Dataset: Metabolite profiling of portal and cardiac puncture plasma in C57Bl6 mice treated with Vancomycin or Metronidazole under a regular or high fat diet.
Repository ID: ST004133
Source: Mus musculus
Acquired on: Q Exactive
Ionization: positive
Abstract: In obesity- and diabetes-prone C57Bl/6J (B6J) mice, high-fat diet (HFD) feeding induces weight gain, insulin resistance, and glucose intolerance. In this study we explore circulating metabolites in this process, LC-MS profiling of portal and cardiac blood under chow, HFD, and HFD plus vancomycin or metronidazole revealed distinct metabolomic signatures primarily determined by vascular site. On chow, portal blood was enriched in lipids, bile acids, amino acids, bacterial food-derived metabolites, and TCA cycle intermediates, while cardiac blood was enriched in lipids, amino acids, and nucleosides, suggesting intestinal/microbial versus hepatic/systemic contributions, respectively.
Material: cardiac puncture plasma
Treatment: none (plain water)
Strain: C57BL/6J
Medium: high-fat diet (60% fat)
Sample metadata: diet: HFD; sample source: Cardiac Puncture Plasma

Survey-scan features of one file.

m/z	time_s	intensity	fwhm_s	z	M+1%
158.026	21	4.3e6	2	1	6
214.088	21	5.8e7	2	1	10
128.143	21	7.6e6	2	1	8
167.153	21	3.9e6	2	1	9
103.130	21	3.6e6	2	-	-
100.111	21	3.0e6	2	1	6
201.231	21	2.3e7	2	1	13
173.200	21	1.0e7	2	1	11
169.169	21	1.0e7	2	1	10
145.169	21	7.6e6	2	1	10
139.122	21	3.7e6	1	1	8
75.099	21	3.5e6	2	-	-
102.127	24	1.7e7	3	1	7
74.096	25	2.0e7	3	1	0
102.127	27	8.0e6	5	-	-
74.096	28	1.1e7	6	-	-
265.001	72	4.7e6	7	1	3
690.612	90	1.1e7	7	1	50
714.612	90	5.3e6	7	1	52
295.224	90	3.8e6	6	-	-
369.349	91	5.7e7	8	1	30
663.448	93	4.1e6	5	1	46
637.300	95	4.0e6	5	1	35
531.271	95	3.7e6	4	1	40
548.298	95	3.1e6	4	1	36
429.370	95	1.5e7	4	1	31
654.327	95	1.0e7	6	1	38
484.251	97	7.0e6	3	1	25
163.074	98	2.4e7	3	1	11
343.151	98	1.1e7	3	1	22
360.178	98	4.4e6	3	1	22
531.405	99	3.4e6	3	1	34
369.349	101	8.0e7	3	1	30
467.258	101	3.1e6	3	1	27
462.303	102	3.7e7	3	1	25
445.276	102	3.6e7	3	1	25
548.376	102	1.7e7	4	1	31
427.266	102	8.9e6	3	1	22
531.350	102	5.2e6	4	1	31
389.266	102	8.8e6	3	1	27
